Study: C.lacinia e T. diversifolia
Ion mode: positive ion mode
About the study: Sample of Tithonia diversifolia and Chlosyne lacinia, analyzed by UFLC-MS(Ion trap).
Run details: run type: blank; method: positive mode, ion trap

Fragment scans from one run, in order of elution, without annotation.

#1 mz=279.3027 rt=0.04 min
149.125  100.0
175.180  4.1
201.186  7.7
203.180  3.2
205.163  56.3
219.153  51.5
223.241  2.9
251.117  3.7
261.210  3.2

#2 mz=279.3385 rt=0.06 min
139.148  2.2
149.122  100.0
190.867  2.3
201.141  11.9
204.805  11.2
205.124  37.6
209.179  2.5
215.211  6.1
219.134  66.8
249.274  2.1

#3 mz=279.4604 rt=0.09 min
149.135  100.0
201.113  19.6
205.120  55.5
219.113  82.9

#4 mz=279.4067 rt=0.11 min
149.111  100.0
167.025  2.0
201.127  9.0
205.154  36.3
219.099  60.6
223.086  2.2
252.211  3.1

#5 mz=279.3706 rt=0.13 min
149.115  100.0
191.156  2.6
201.148  9.5
205.122  37.0
219.130  50.1
261.282  2.7

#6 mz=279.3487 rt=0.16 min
149.123  100.0
201.143  17.2
205.108  44.0
219.089  66.0
261.216  2.3

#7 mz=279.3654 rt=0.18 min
149.071  100.0
201.139  16.3
204.179  2.7
205.133  43.2
219.122  52.3
223.206  4.4
243.239  10.6
261.148  2.0

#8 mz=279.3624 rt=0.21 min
149.129  100.0
187.086  2.3
201.084  10.3
205.125  51.1
219.130  50.0
221.148  2.9
223.147  6.8
243.219  3.9

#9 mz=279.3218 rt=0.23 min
149.127  100.0
167.111  2.9
171.805  2.3
191.055  3.0
201.043  10.8
205.105  36.8
219.130  56.8
223.159  4.1

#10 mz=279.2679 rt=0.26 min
149.128  100.0
201.212  8.6
204.781  8.0
205.159  30.2
219.151  57.9
222.180  3.5
223.211  2.2
262.085  2.1

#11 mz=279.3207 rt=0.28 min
149.100  100.0
167.117  3.0
201.114  15.1
205.159  44.7
219.142  86.1

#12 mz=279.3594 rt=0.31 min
149.128  100.0
167.151  7.0
201.151  12.2
204.965  15.3
205.198  17.0
209.118  2.5
219.099  80.3
221.117  3.0
243.256  2.1
261.242  3.0

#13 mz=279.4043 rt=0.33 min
149.124  100.0
191.112  3.1
201.104  6.3
205.133  31.8
219.100  48.8
223.194  4.0
238.086  2.6

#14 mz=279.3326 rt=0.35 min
149.123  100.0
201.210  4.6
205.104  34.1
219.138  56.5

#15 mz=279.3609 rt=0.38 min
149.110  100.0
181.212  4.1
201.123  8.8
205.152  67.9
219.120  64.4
223.137  5.0
251.211  3.5
255.893  4.0

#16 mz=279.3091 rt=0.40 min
149.115  100.0
191.181  4.9
201.139  8.8
205.095  27.4
219.140  45.9
223.103  4.1

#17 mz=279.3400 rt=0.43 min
149.112  100.0
191.164  4.5
201.094  10.8
204.243  2.8
205.165  53.9
207.054  2.7
219.114  67.3
243.087  2.7
258.805  5.8
261.176  4.8

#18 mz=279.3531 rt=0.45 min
149.104  100.0
167.180  2.3
187.211  2.3
201.130  9.2
205.192  42.7
219.112  53.7
223.162  4.0

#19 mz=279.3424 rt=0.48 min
149.109  100.0
150.086  2.8
163.211  2.3
167.122  8.8
201.149  8.0
205.126  22.6
219.132  44.9
223.205  4.9

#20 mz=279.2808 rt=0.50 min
149.088  100.0
167.054  4.7
201.059  12.0
205.106  47.4
219.083  53.3
223.177  5.4
237.180  2.2
256.805  2.2
261.209  2.6

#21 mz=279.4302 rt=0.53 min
149.115  100.0
167.129  3.2
201.061  12.5
204.151  2.1
205.137  51.9
219.091  59.3
223.149  2.8
261.240  2.5

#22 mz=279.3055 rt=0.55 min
149.126  100.0
201.096  4.3
205.143  33.3
219.128  41.1

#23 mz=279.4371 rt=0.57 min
149.124  100.0
165.211  4.2
191.055  3.1
201.113  11.6
204.179  2.6
205.109  46.8
219.118  67.8
223.179  2.3
255.993  3.7

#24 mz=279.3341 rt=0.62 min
149.120  100.0
201.165  10.6
203.958  2.2
204.858  15.9
205.127  42.4
219.122  62.3

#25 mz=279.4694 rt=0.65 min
149.098  100.0
191.142  4.6
201.128  15.6
205.103  45.7
219.128  64.9
223.204  4.4
237.242  2.6

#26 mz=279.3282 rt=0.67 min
149.115  100.0
201.067  19.8
205.143  29.6
219.137  61.3
243.117  2.4

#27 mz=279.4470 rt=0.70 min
149.128  100.0
191.131  8.2
201.109  10.6
205.045  37.4
219.141  87.2
223.200  6.5
261.302  4.3

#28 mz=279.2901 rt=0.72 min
149.111  100.0
201.101  11.0
205.128  51.0
219.105  76.6
223.129  3.8
238.023  2.7

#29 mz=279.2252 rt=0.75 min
149.088  100.0
191.093  3.3
201.107  10.8
204.763  7.7
205.135  45.6
219.142  36.7
223.074  7.2

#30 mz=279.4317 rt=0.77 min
147.148  2.7
149.132  98.4
167.189  3.2
191.162  2.6
199.211  2.4
201.102  22.8
204.812  5.2
205.134  78.3
219.108  100.0
243.117  2.3
261.119  8.8

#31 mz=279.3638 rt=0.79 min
149.130  100.0
167.073  5.1
191.177  6.1
201.057  2.7
205.146  24.4
219.134  40.5
219.235  6.3
223.117  3.1
243.060  2.9

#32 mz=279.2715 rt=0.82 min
149.105  100.0
183.148  2.2
201.063  12.7
205.138  77.6
215.180  4.1
219.141  67.3
221.054  2.8
222.118  2.5

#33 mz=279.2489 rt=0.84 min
149.124  100.0
191.229  4.1
201.069  9.1
205.113  37.4
219.107  36.8
223.062  2.1

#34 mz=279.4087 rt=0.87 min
149.110  100.0
201.097  18.7
205.068  63.2
219.136  65.5
261.213  8.5

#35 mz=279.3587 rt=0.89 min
149.097  100.0
191.086  2.6
201.181  13.1
205.132  63.4
219.110  80.4
220.117  4.5
223.171  14.5

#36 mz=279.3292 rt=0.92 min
121.086  2.7
149.115  80.6
163.148  3.7
191.179  5.8
201.084  8.4
201.242  2.2
205.152  34.8
215.086  3.5
219.133  100.0
223.112  3.7
261.149  3.0

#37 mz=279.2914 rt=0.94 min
141.148  2.4
149.099  83.9
160.211  3.4
201.148  20.7
204.832  10.7
205.140  41.7
211.055  2.8
219.100  100.0
261.149  3.0

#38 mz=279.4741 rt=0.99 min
149.130  100.0
191.124  5.6
201.097  20.8
205.107  40.7
219.132  64.4
223.131  3.2
261.148  4.1

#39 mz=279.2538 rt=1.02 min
149.117  100.0
167.169  2.4
191.180  2.5
201.118  13.9
205.118  40.6
219.135  74.2
261.294  2.7
270.117  3.6

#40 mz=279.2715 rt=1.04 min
149.129  100.0
191.234  2.6
196.086  2.3
201.144  7.0
205.154  38.7
219.122  56.7

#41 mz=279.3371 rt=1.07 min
149.152  100.0
191.117  7.7
201.126  25.7
205.124  46.9
219.110  67.7
223.183  7.6
243.180  2.2
261.205  8.0
263.274  4.9

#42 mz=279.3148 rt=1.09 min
149.136  100.0
177.211  2.2
201.069  5.7
205.128  34.9
219.111  51.1
223.180  4.2

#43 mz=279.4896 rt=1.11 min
149.114  100.0
150.179  2.0
173.160  2.3
201.130  11.3
205.138  49.2
219.126  60.0
223.177  6.9

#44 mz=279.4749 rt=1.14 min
149.122  100.0
167.117  2.2
173.148  6.8
191.105  2.6
201.111  7.2
205.134  62.3
219.103  87.4
223.235  2.2

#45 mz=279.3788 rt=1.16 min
149.112  100.0
150.086  3.2
163.211  3.0
173.110  2.7
201.151  10.7
205.139  41.5
219.139  65.0
261.242  3.1

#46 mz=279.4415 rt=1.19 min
149.115  86.3
167.117  2.7
201.120  9.5
204.892  4.7
205.172  33.2
219.156  100.0
223.104  6.6
255.992  5.6

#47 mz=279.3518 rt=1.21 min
149.125  100.0
167.108  6.8
190.934  3.1
191.231  5.1
201.091  4.3
205.140  43.6
219.135  53.2
223.273  3.1

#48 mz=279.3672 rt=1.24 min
149.130  100.0
167.148  6.8
201.080  16.1
205.129  78.3
215.242  6.9
219.128  78.6
220.055  3.9
223.148  3.6
238.036  9.1
243.179  4.6

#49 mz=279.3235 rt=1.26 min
149.117  100.0
201.159  15.7
205.132  39.8
217.179  2.1
219.121  47.7
223.179  5.1

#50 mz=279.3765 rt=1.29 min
149.151  100.0
166.992  4.7
201.175  8.5
204.762  12.5
205.127  35.3
215.273  2.6
219.157  62.3
223.105  8.7
233.227  2.5
251.992  2.1

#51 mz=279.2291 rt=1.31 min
113.086  2.1
149.111  100.0
201.095  7.0
204.783  5.2
205.114  34.1
219.135  47.0
220.179  2.7

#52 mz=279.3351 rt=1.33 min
149.132  100.0
191.113  3.5
201.170  20.0
204.247  4.0
205.141  52.4
215.192  4.4
219.150  66.8
223.123  3.4

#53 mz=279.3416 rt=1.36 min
149.128  100.0
191.180  4.1
201.123  14.7
205.125  51.7
219.135  32.8
223.061  3.8

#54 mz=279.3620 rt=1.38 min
120.898  2.0
149.129  100.0
167.210  2.9
201.162  3.9
203.804  2.3
205.137  36.1
219.127  42.7
243.158  2.1

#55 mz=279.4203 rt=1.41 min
149.109  100.0
150.148  2.2
201.103  5.6
205.130  29.7
219.179  51.5
223.131  6.5
238.028  4.4

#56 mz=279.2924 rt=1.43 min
123.055  2.7
149.129  100.0
190.929  2.1
201.108  7.1
204.842  2.4
205.173  30.1
215.161  2.0
219.087  37.6
223.179  3.6
237.180  3.5
261.113  4.5

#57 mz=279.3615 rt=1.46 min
149.094  100.0
167.127  5.4
201.168  9.0
205.138  77.6
215.148  2.8
219.112  69.2
220.112  3.2

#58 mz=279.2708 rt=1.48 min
149.132  100.0
191.154  2.3
201.154  13.0
204.261  3.4
204.839  3.6
205.137  46.7
219.125  72.3
223.117  2.9
233.204  2.6

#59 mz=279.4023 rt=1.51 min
149.125  100.0
191.149  3.0
201.120  8.9
205.162  39.9
206.148  2.9
219.115  81.8

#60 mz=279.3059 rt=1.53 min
137.180  2.2
149.152  100.0
201.206  4.5
205.116  39.5
219.125  46.9
223.111  7.1
238.103  3.7
261.215  4.6
